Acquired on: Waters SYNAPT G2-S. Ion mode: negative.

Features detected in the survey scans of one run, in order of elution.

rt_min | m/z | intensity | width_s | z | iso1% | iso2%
8.47 | 900.491 | 4.9e2 | 6 | - | - | -
8.47 | 570.275 | 4.6e2 | 11 | - | - | -
8.47 | 746.555 | 3.9e2 | 13 | - | - | -
8.47 | 699.497 | 3.8e2 | 25 | - | - | -
8.47 | 378.917 | 3.5e2 | 7 | - | - | -
8.48 | 180.973 | 9.3e2 | 17 | - | - | -
8.48 | 614.268 | 6.9e2 | 48 | - | - | -
8.48 | 242.943 | 5.9e2 | 16 | - | - | -
8.48 | 540.329 | 4.1e2 | 6 | - | - | -
8.48 | 612.315 | 3.8e2 | 9 | - | - | -
8.48 | 682.255 | 3.8e2 | 16 | - | - | -
8.50 | 309.642 | 5.6e2 | 10 | - | - | -
8.50 | 815.500 | 4.9e2 | 9 | - | - | -
8.50 | 468.321 | 4.2e2 | 32 | - | - | -
8.50 | 398.879 | 4.0e2 | 7 | - | - | -
8.50 | 789.627 | 3.9e2 | 8 | - | - | -
8.50 | 435.344 | 3.8e2 | 7 | - | - | -
8.52 | 354.946 | 1.3e3 | 7 | - | - | -
8.52 | 770.571 | 7.1e2 | 11 | - | - | -
8.52 | 205.937 | 6.7e2 | 11 | - | - | -
8.52 | 809.527 | 6.5e2 | 9 | - | - | -
8.52 | 100.926 | 4.4e2 | 9 | - | - | -
8.52 | 791.597 | 4.2e2 | 5 | - | - | -
8.52 | 924.497 | 3.8e2 | 10 | - | - | -
8.52 | 523.374 | 3.6e2 | 7 | - | - | -
8.52 | 146.961 | 3.3e2 | 12 | - | - | -
8.52 | 308.633 | 3.1e2 | 12 | - | - | -
8.54 | 312.132 | 1.5e3 | 70 | 2 | 41 | -
8.54 | 316.632 | 1.3e3 | 48 | - | - | -
8.54 | 507.233 | 8.5e2 | 17 | - | - | -
8.54 | 605.229 | 6.9e2 | 22 | - | - | -
8.54 | 265.904 | 6.7e2 | 13 | - | - | -
8.54 | 410.859 | 4.7e2 | 28 | - | - | -
8.54 | 536.385 | 4.4e2 | 36 | - | - | -
8.54 | 638.276 | 3.5e2 | 9 | - | - | -
8.54 | 872.529 | 2.6e2 | 9 | - | - | -
8.55 | 699.295 | 1.3e3 | 19 | 1 | 29 | -
8.55 | 528.308 | 9.6e2 | 40 | - | - | -
8.55 | 279.161 | 6.2e2 | 5 | - | - | -
8.55 | 469.109 | 5.3e2 | 4 | - | - | -
8.55 | 384.934 | 5.0e2 | 9 | - | - | -
8.55 | 655.604 | 4.6e2 | 13 | - | - | -
8.55 | 762.399 | 3.8e2 | 9 | - | - | -
8.55 | 263.130 | 3.6e2 | 9 | - | - | -
8.55 | 607.282 | 3.4e2 | 9 | - | - | -
8.57 | 568.265 | 1.2e3 | 33 | - | - | -
8.57 | 511.290 | 8.1e2 | 9 | - | - | -
8.57 | 553.282 | 7.4e2 | 8 | - | - | -
8.57 | 454.115 | 5.7e2 | 6 | - | - | -
8.57 | 513.280 | 5.7e2 | 26 | - | - | -
8.57 | 539.406 | 4.8e2 | 41 | - | - | -
8.57 | 901.542 | 3.5e2 | 19 | - | - | -
8.57 | 798.655 | 3.0e2 | 7 | - | - | -
8.59 | 554.318 | 8.5e2 | 13 | - | - | -
8.59 | 622.305 | 7.4e2 | 31 | - | - | -
8.59 | 515.297 | 7.0e2 | 19 | - | - | -
8.59 | 323.639 | 5.3e2 | 19 | - | - | -
8.59 | 876.494 | 4.7e2 | 20 | - | - | -
8.60 | 798.544 | 8.9e2 | 6 | - | - | -
8.60 | 687.335 | 6.4e2 | 12 | - | - | -
8.60 | 822.549 | 4.3e2 | 10 | - | - | -
8.60 | 160.935 | 4.2e2 | 27 | - | - | -
8.60 | 1022.521 | 4.0e2 | 14 | - | - | -
8.60 | 248.079 | 3.8e2 | 10 | - | - | -
8.60 | 592.193 | 3.6e2 | 9 | - | - | -
8.63 | 859.687 | 1.6e3 | 7 | - | - | -
8.63 | 538.402 | 1.4e3 | 69 | - | - | -
8.63 | 743.605 | 4.8e2 | 15 | - | - | -
8.63 | 845.674 | 4.8e2 | 22 | - | - | -
8.63 | 824.541 | 4.5e2 | 15 | - | - | -
8.63 | 716.449 | 3.3e2 | 10 | - | - | -
8.65 | 274.885 | 1.5e3 | 34 | - | - | -
8.65 | 571.287 | 1.0e3 | 41 | - | - | -
8.65 | 609.173 | 9.9e2 | 8 | - | - | -
8.65 | 569.181 | 9.1e2 | 8 | - | - | -
8.65 | 342.872 | 9.0e2 | 34 | - | - | -
8.65 | 797.647 | 8.6e2 | 7 | - | - | -
8.65 | 549.243 | 5.5e2 | 27 | - | - | -
8.65 | 739.511 | 5.2e2 | 19 | - | - | -
8.65 | 566.249 | 3.2e2 | 11 | - | - | -
8.67 | 463.297 | 1.2e3 | 4 | - | - | -
8.67 | 241.218 | 9.8e2 | 18 | - | - | -
8.67 | 268.868 | 6.0e2 | 36 | - | - | -
8.67 | 691.537 | 5.2e2 | 16 | - | - | -
8.67 | 351.219 | 4.6e2 | 16 | - | - | -
8.67 | 384.934 | 4.4e2 | 6 | - | - | -
8.67 | 815.508 | 4.1e2 | 8 | - | - | -
8.67 | 529.313 | 4.0e2 | 8 | - | - | -
8.68 | 748.518 | 1.4e3 | 20 | - | - | -
8.68 | 902.529 | 6.3e2 | 19 | - | - | -
8.68 | 483.234 | 6.0e2 | 6 | - | - | -
8.68 | 806.588 | 5.1e2 | 18 | - | - | -
8.68 | 616.334 | 4.7e2 | 22 | - | - | -
8.70 | 682.316 | 8.9e2 | 49 | - | - | -
8.70 | 760.514 | 5.6e2 | 25 | - | - | -
8.70 | 555.273 | 5.0e2 | 26 | - | - | -
8.70 | 754.245 | 3.8e2 | 9 | - | - | -
8.70 | 776.546 | 3.6e2 | 11 | - | - | -
8.70 | 437.228 | 3.5e2 | 7 | - | - | -
8.72 | 520.265 | 1.5e3 | 34 | 1 | 37 | -
8.72 | 277.144 | 1.4e3 | 7 | - | - | -
8.72 | 502.291 | 1.0e3 | 45 | - | - | -
8.72 | 389.197 | 7.0e2 | 9 | - | - | -
8.72 | 233.154 | 6.8e2 | 6 | - | - | -
8.72 | 612.312 | 6.4e2 | 12 | - | - | -
8.72 | 263.877 | 5.7e2 | 25 | - | - | -
8.72 | 788.531 | 4.6e2 | 26 | - | - | -
8.74 | 298.155 | 1.3e3 | 14 | - | - | -
8.74 | 361.201 | 9.9e2 | 25 | - | - | -
8.74 | 552.202 | 5.9e2 | 16 | - | - | -
8.74 | 539.404 | 5.7e2 | 26 | - | - | -
8.74 | 663.290 | 5.4e2 | 34 | - | - | -
8.74 | 572.292 | 4.7e2 | 20 | - | - | -
8.74 | 205.159 | 4.4e2 | 5 | - | - | -
8.74 | 769.502 | 4.3e2 | 8 | - | - | -
8.74 | 844.370 | 4.1e2 | 19 | - | - | -
8.75 | 683.342 | 1.4e3 | 9 | - | - | -
8.75 | 479.323 | 9.0e2 | 11 | - | - | -
8.75 | 807.503 | 6.3e2 | 7 | - | - | -
8.75 | 527.294 | 5.3e2 | 31 | - | - | -
8.75 | 873.719 | 4.6e2 | 20 | - | - | -
8.75 | 1089.506 | 4.4e2 | 20 | - | - | -
8.75 | 521.298 | 3.0e2 | 7 | - | - | -
8.77 | 856.503 | 1.1e3 | 10 | - | - | -
8.77 | 739.361 | 6.7e2 | 18 | - | - | -
8.77 | 593.269 | 6.2e2 | 31 | - | - | -
8.77 | 838.536 | 5.9e2 | 10 | - | - | -
8.77 | 100.926 | 5.8e2 | 17 | - | - | -
8.77 | 622.297 | 5.5e2 | 10 | - | - | -
8.77 | 799.539 | 4.4e2 | 7 | - | - | -
8.77 | 843.535 | 4.3e2 | 18 | - | - | -
8.79 | 657.326 | 8.3e2 | 10 | - | - | -
8.79 | 855.661 | 7.3e2 | 10 | - | - | -
8.79 | 832.661 | 7.0e2 | 38 | - | - | -
8.79 | 322.631 | 6.3e2 | 29 | - | - | -
8.79 | 913.572 | 4.7e2 | 10 | - | - | -
8.79 | 443.174 | 4.5e2 | 35 | - | - | -
8.79 | 898.574 | 3.5e2 | 15 | - | - | -
8.82 | 377.161 | 1.2e3 | 5 | - | - | -
8.82 | 809.519 | 9.8e2 | 22 | - | - | -
8.82 | 712.368 | 6.1e2 | 8 | - | - | -
8.82 | 824.548 | 6.1e2 | 9 | - | - | -
8.82 | 570.282 | 5.1e2 | 16 | - | - | -
8.82 | 789.527 | 5.0e2 | 11 | - | - | -
8.82 | 433.234 | 4.4e2 | 8 | - | - | -
8.82 | 858.617 | 4.2e2 | 10 | - | - | -
8.83 | 342.301 | 7.4e2 | 64 | - | - | -
8.83 | 575.258 | 6.7e2 | 9 | - | - | -
8.83 | 677.493 | 6.1e2 | 22 | - | - | -
8.83 | 217.854 | 5.0e2 | 36 | - | - | -
8.85 | 653.325 | 5.9e2 | 11 | - | - | -
8.85 | 661.270 | 5.6e2 | 11 | - | - | -
8.85 | 531.272 | 5.6e2 | 8 | - | - | -
8.85 | 900.568 | 4.7e2 | 5 | - | - | -
8.85 | 300.809 | 4.6e2 | 39 | - | - | -
8.85 | 664.480 | 4.4e2 | 12 | - | - | -
8.85 | 702.540 | 4.1e2 | 12 | - | - | -
8.87 | 615.538 | 1.2e3 | 43 | - | - | -
8.87 | 904.528 | 8.4e2 | 32 | - | - | -
8.87 | 801.401 | 6.8e2 | 19 | - | - | -
8.87 | 800.669 | 5.4e2 | 41 | - | - | -
8.87 | 317.135 | 4.2e2 | 18 | - | - | -
8.87 | 551.298 | 4.2e2 | 9 | - | - | -
8.89 | 541.309 | 6.9e2 | 12 | - | - | -
8.89 | 761.528 | 6.2e2 | 19 | - | - | -
8.89 | 579.220 | 5.9e2 | 53 | - | - | -
8.89 | 729.560 | 5.4e2 | 31 | - | - | -
8.89 | 368.796 | 3.3e2 | 14 | - | - | -
8.90 | 827.416 | 1.3e3 | 19 | 1 | 41 | -
8.90 | 831.666 | 9.1e2 | 7 | - | - | -
8.90 | 648.333 | 9.0e2 | 13 | - | - | -
8.90 | 534.370 | 8.8e2 | 39 | - | - | -
8.90 | 771.635 | 6.8e2 | 41 | - | - | -
8.90 | 899.437 | 6.3e2 | 9 | - | - | -
8.90 | 100.933 | 6.1e2 | 47 | - | - | -
8.90 | 881.427 | 6.0e2 | 33 | 1 | 88 | -
8.90 | 347.150 | 5.7e2 | 5 | - | - | -
8.90 | 843.535 | 5.6e2 | 8 | - | - | -
8.90 | 804.628 | 5.4e2 | 40 | - | - | -
8.90 | 700.497 | 4.8e2 | 8 | - | - | -
8.90 | 435.345 | 4.5e2 | 22 | - | - | -
8.90 | 483.308 | 4.1e2 | 8 | - | - | -
8.92 | 511.296 | 1.3e3 | 15 | - | - | -
8.92 | 317.640 | 9.6e2 | 48 | - | - | -
8.92 | 480.274 | 9.6e2 | 18 | - | - | -
8.92 | 613.296 | 7.7e2 | 5 | - | - | -
8.92 | 699.374 | 7.1e2 | 9 | - | - | -
8.92 | 827.402 | 6.9e2 | 6 | - | - | -
8.92 | 755.220 | 4.3e2 | 25 | - | - | -
8.94 | 597.303 | 1.3e3 | 33 | - | - | -
8.94 | 544.266 | 1.3e3 | 38 | - | - | -
8.94 | 465.260 | 1.2e3 | 7 | - | - | -
8.94 | 860.690 | 9.7e2 | 85 | - | - | -
8.94 | 677.477 | 8.3e2 | 10 | - | - | -
8.94 | 809.535 | 6.0e2 | 5 | - | - | -
8.94 | 762.532 | 5.0e2 | 7 | - | - | -
8.95 | 466.294 | 1.1e3 | 22 | - | - | -
8.95 | 809.512 | 1.1e3 | 10 | - | - | -
8.95 | 781.299 | 9.9e2 | 14 | - | - | -
8.95 | 289.618 | 9.6e2 | 28 | - | - | -
8.95 | 564.329 | 7.8e2 | 29 | - | - | -
8.95 | 506.286 | 7.2e2 | 18 | - | - | -
8.95 | 520.303 | 6.7e2 | 36 | - | - | -
8.95 | 900.497 | 5.3e2 | 26 | - | - | -
8.95 | 802.399 | 4.9e2 | 10 | - | - | -
8.97 | 841.396 | 1.2e3 | 20 | - | - | -
8.97 | 1026.467 | 9.4e2 | 28 | - | - | -
8.97 | 883.443 | 8.4e2 | 38 | 1 | 60 | -
8.97 | 732.524 | 3.6e2 | 10 | - | - | -
9.00 | 725.387 | 8.8e2 | 19 | - | - | -
9.00 | 629.330 | 8.3e2 | 11 | - | - | -
9.00 | 927.516 | 7.2e2 | 23 | - | - | -
9.00 | 600.226 | 6.6e2 | 22 | - | - | -
9.00 | 901.536 | 6.6e2 | 15 | - | - | -
9.00 | 1021.517 | 6.4e2 | 30 | - | - | -
9.00 | 703.490 | 6.0e2 | 15 | - | - | -
9.00 | 857.606 | 5.9e2 | 16 | - | - | -
9.00 | 924.495 | 4.8e2 | 11 | - | - | -
9.02 | 256.846 | 1.5e3 | 81 | - | - | -
9.02 | 114.934 | 1.1e3 | 97 | - | - | -
9.02 | 379.155 | 9.4e2 | 9 | - | - | -
9.02 | 806.589 | 8.9e2 | 24 | - | - | -
9.02 | 727.365 | 8.4e2 | 18 | - | - | -
9.02 | 855.414 | 8.0e2 | 25 | - | - | -
9.02 | 279.233 | 7.8e2 | 98 | - | - | -
9.02 | 746.561 | 6.4e2 | 27 | - | - | -
9.02 | 818.590 | 6.4e2 | 35 | - | - | -
9.02 | 815.507 | 6.4e2 | 9 | - | - | -
9.02 | 900.570 | 5.8e2 | 12 | - | - | -
9.02 | 535.305 | 4.8e2 | 12 | - | - | -
9.03 | 578.217 | 1.4e3 | 51 | - | - | -
9.03 | 812.529 | 1.4e3 | 18 | - | - | -
9.03 | 577.274 | 1.4e3 | 23 | - | - | -
9.03 | 809.519 | 1.2e3 | 6 | - | - | -
9.03 | 787.382 | 6.5e2 | 22 | - | - | -
9.03 | 934.447 | 6.4e2 | 21 | - | - | -
9.03 | 586.502 | 4.5e2 | 24 | - | - | -
9.03 | 141.924 | 3.5e2 | 16 | - | - | -
9.05 | 451.245 | 1.5e3 | 9 | - | - | -
9.05 | 858.675 | 1.3e3 | 76 | - | - | -
9.05 | 872.569 | 8.5e2 | 15 | - | - | -
9.05 | 901.501 | 7.4e2 | 38 | - | - | -
9.05 | 787.389 | 7.2e2 | 12 | - | - | -
9.05 | 1027.472 | 7.2e2 | 6 | - | - | -
9.05 | 798.653 | 6.8e2 | 19 | - | - | -
9.05 | 956.549 | 6.6e2 | 29 | - | - | -
9.05 | 504.308 | 6.1e2 | 25 | - | - | -
9.05 | 866.438 | 5.3e2 | 14 | - | - | -
9.05 | 897.423 | 4.9e2 | 20 | - | - | -
9.07 | 654.602 | 9.5e2 | 39 | - | - | -
9.07 | 730.573 | 9.2e2 | 73 | - | - | -
9.07 | 637.274 | 8.2e2 | 91 | - | - | -
9.07 | 858.615 | 6.9e2 | 11 | - | - | -
9.07 | 757.377 | 6.1e2 | 23 | - | - | -
9.07 | 394.297 | 5.4e2 | 7 | - | - | -
9.07 | 805.505 | 4.4e2 | 17 | - | - | -
9.09 | 619.246 | 1.6e3 | 26 | - | - | -
9.09 | 569.532 | 1.5e3 | 29 | - | - | -
9.09 | 687.232 | 1.1e3 | 6 | - | - | -
9.09 | 677.483 | 1.0e3 | 6 | - | - | -
9.09 | 607.284 | 9.4e2 | 35 | - | - | -
9.09 | 841.402 | 9.3e2 | 7 | 1 | 47 | -
9.09 | 537.327 | 9.3e2 | 30 | - | - | -
9.09 | 823.384 | 9.3e2 | 21 | - | - | -
9.09 | 771.569 | 9.0e2 | 32 | - | - | -
9.09 | 691.176 | 7.6e2 | 25 | - | - | -
9.09 | 152.996 | 7.4e2 | 34 | - | - | -
9.09 | 160.935 | 5.4e2 | 12 | - | - | -
9.10 | 428.207 | 1.3e3 | 8 | - | - | -
9.10 | 821.367 | 7.9e2 | 24 | - | - | -
9.12 | 724.497 | 5.9e2 | 24 | - | - | -
9.12 | 649.204 | 4.6e2 | 13 | - | - | -
9.12 | 383.352 | 4.5e2 | 8 | - | - | -
9.14 | 491.276 | 1.4e3 | 16 | - | - | -
9.14 | 455.186 | 1.2e3 | 15 | - | - | -
9.14 | 834.613 | 1.0e3 | 33 | - | - | -
9.14 | 777.385 | 9.6e2 | 18 | - | - | -
9.14 | 655.344 | 9.5e2 | 26 | - | - | -
9.14 | 716.519 | 8.4e2 | 25 | - | - | -
9.14 | 663.507 | 8.2e2 | 59 | - | - | -
9.14 | 888.623 | 7.3e2 | 11 | - | - | -
9.14 | 839.417 | 7.1e2 | 16 | - | - | -
9.14 | 867.513 | 6.6e2 | 13 | - | - | -
9.14 | 453.225 | 5.8e2 | 19 | - | - | -
9.14 | 335.189 | 5.5e2 | 6 | - | - | -
9.14 | 799.384 | 4.0e2 | 8 | - | - | -
9.15 | 839.526 | 1.6e3 | 11 | - | - | -
9.15 | 511.290 | 1.4e3 | 13 | - | - | -
9.15 | 816.613 | 1.3e3 | 6 | - | - | -
9.15 | 785.579 | 1.2e3 | 6 | - | - | -
9.15 | 873.543 | 1.1e3 | 7 | 1 | 82 | -
9.15 | 678.525 | 1.1e3 | 62 | - | - | -
9.15 | 793.418 | 1.0e3 | 8 | - | - | -
9.15 | 479.274 | 1.0e3 | 9 | - | - | -
9.15 | 735.333 | 7.1e2 | 10 | - | - | -
9.15 | 477.262 | 6.7e2 | 11 | - | - | -
9.15 | 903.583 | 5.9e2 | 7 | - | - | -
9.15 | 241.217 | 5.9e2 | 7 | - | - | -
9.15 | 961.471 | 4.5e2 | 9 | - | - | -
9.18 | 867.443 | 1.1e3 | 18 | - | - | -
9.18 | 791.358 | 7.2e2 | 23 | - | - | -
9.18 | 822.520 | 6.3e2 | 14 | - | - | -
9.18 | 873.555 | 5.4e2 | 14 | - | - | -
9.20 | 797.651 | 1.1e3 | 78 | - | - | -
9.20 | 673.319 | 1.1e3 | 8 | - | - | -
9.20 | 810.407 | 9.6e2 | 31 | - | - | -
9.20 | 468.321 | 7.5e2 | 42 | - | - | -
9.20 | 816.501 | 6.8e2 | 4 | - | - | -
9.22 | 535.264 | 1.0e3 | 18 | - | - | -
9.22 | 714.253 | 7.4e2 | 46 | - | - | -
9.22 | 901.501 | 7.0e2 | 4 | - | - | -
9.22 | 282.252 | 5.3e2 | 52 | - | - | -
9.22 | 1001.461 | 5.1e2 | 7 | - | - | -
9.23 | 765.341 | 1.3e3 | 17 | - | - | -
9.23 | 361.166 | 1.3e3 | 6 | - | - | -
9.23 | 433.096 | 9.1e2 | 7 | - | - | -
9.23 | 737.390 | 7.7e2 | 12 | - | - | -
9.23 | 795.393 | 6.6e2 | 28 | - | - | -
9.23 | 217.854 | 6.3e2 | 44 | - | - | -
9.23 | 712.374 | 5.7e2 | 11 | - | - | -
9.25 | 832.659 | 7.5e2 | 53 | - | - | -
9.25 | 677.492 | 7.0e2 | 7 | - | - | -
9.25 | 395.219 | 6.9e2 | 16 | - | - | -
9.27 | 779.513 | 1.3e3 | 16 | - | - | -
9.27 | 625.196 | 7.4e2 | 14 | - | - | -
9.27 | 826.404 | 7.3e2 | 19 | - | - | -
9.27 | 929.602 | 6.6e2 | 51 | - | - | -
9.27 | 609.323 | 4.2e2 | 13 | - | - | -
9.29 | 728.557 | 1.4e3 | 74 | 1 | 46 | -
9.29 | 462.291 | 1.3e3 | 4 | - | - | -
9.29 | 709.355 | 1.2e3 | 26 | - | - | -
9.29 | 767.389 | 8.8e2 | 32 | - | - | -
9.29 | 829.576 | 8.4e2 | 51 | - | - | -
9.29 | 759.608 | 7.4e2 | 35 | - | - | -
9.29 | 780.585 | 6.8e2 | 14 | - | - | -
9.29 | 877.498 | 5.8e2 | 8 | - | - | -
9.30 | 781.411 | 1.1e3 | 24 | - | - | -
9.30 | 711.369 | 9.0e2 | 70 | - | - | -
9.30 | 628.345 | 7.4e2 | 45 | - | - | -
9.30 | 703.353 | 5.4e2 | 21 | - | - | -
9.30 | 840.653 | 5.1e2 | 7 | - | - | -
9.30 | 663.289 | 4.6e2 | 10 | - | - | -
9.32 | 772.574 | 1.4e3 | 7 | - | - | -
9.32 | 763.512 | 6.9e2 | 12 | - | - | -
9.34 | 779.395 | 1.4e3 | 23 | - | - | -
9.34 | 762.399 | 9.9e2 | 33 | - | - | -
9.34 | 910.453 | 7.0e2 | 26 | - | - | -
9.34 | 837.270 | 5.7e2 | 13 | - | - | -
9.37 | 831.657 | 1.4e3 | 59 | - | - | -
9.37 | 393.170 | 1.0e3 | 11 | - | - | -
9.37 | 601.319 | 7.0e2 | 6 | - | - | -
9.37 | 274.884 | 6.6e2 | 16 | - | - | -
9.37 | 736.366 | 5.2e2 | 16 | - | - | -
9.37 | 551.260 | 4.7e2 | 7 | - | - | -
9.38 | 506.324 | 1.2e3 | 62 | - | - | -
9.38 | 804.572 | 1.2e3 | 42 | - | - | -
9.38 | 834.622 | 1.0e3 | 20 | - | - | -
9.38 | 913.570 | 9.0e2 | 29 | - | - | -
9.38 | 768.395 | 6.6e2 | 12 | - | - | -
9.38 | 879.526 | 6.6e2 | 13 | - | - | -
9.38 | 525.315 | 6.5e2 | 5 | - | - | -
9.38 | 710.358 | 6.2e2 | 24 | - | - | -
9.38 | 206.898 | 5.8e2 | 16 | - | - | -
9.40 | 538.315 | 1.3e3 | 61 | - | - | -
9.40 | 433.235 | 7.6e2 | 17 | - | - | -
9.40 | 870.554 | 7.5e2 | 11 | - | - | -
9.40 | 767.397 | 7.4e2 | 6 | - | - | -
9.40 | 780.397 | 7.0e2 | 34 | - | - | -
9.40 | 631.525 | 6.7e2 | 13 | - | - | -
9.42 | 743.395 | 1.5e3 | 11 | - | - | -
9.42 | 795.424 | 1.4e3 | 17 | - | - | -
9.42 | 726.388 | 1.2e3 | 16 | - | - | -
9.42 | 803.626 | 1.2e3 | 88 | 1 | 53 | -
9.42 | 523.308 | 1.1e3 | 31 | - | - | -
9.42 | 890.570 | 9.6e2 | 31 | - | - | -
9.42 | 851.451 | 7.5e2 | 20 | - | - | -
9.42 | 199.851 | 7.5e2 | 86 | - | - | -
9.42 | 1021.520 | 7.4e2 | 58 | - | - | -
9.42 | 962.476 | 7.4e2 | 5 | - | - | -
9.42 | 988.485 | 5.9e2 | 10 | - | - | -
9.42 | 453.281 | 5.8e2 | 7 | - | - | -
9.43 | 808.504 | 1.5e3 | 14 | - | - | -
9.43 | 811.420 | 1.2e3 | 30 | - | - | -
9.43 | 813.545 | 9.4e2 | 34 | - | - | -
9.43 | 823.414 | 7.1e2 | 22 | - | - | -
9.43 | 882.620 | 6.7e2 | 17 | - | - | -
9.43 | 856.659 | 6.7e2 | 19 | - | - | -
9.43 | 792.392 | 6.0e2 | 11 | - | - | -
9.43 | 797.407 | 5.0e2 | 7 | - | - | -
9.43 | 528.307 | 4.5e2 | 5 | - | - | -
9.45 | 435.250 | 1.3e3 | 8 | - | - | -
9.45 | 826.538 | 9.3e2 | 12 | - | - | -
9.45 | 622.208 | 8.9e2 | 7 | - | - | -
9.45 | 349.204 | 8.7e2 | 9 | - | - | -
9.45 | 535.304 | 6.1e2 | 44 | - | - | -
9.45 | 537.281 | 6.0e2 | 44 | - | - | -
9.45 | 839.531 | 5.4e2 | 13 | - | - | -
9.45 | 790.400 | 5.4e2 | 12 | - | - | -
9.47 | 936.456 | 9.6e2 | 20 | - | - | -
9.47 | 730.462 | 7.9e2 | 93 | - | - | -
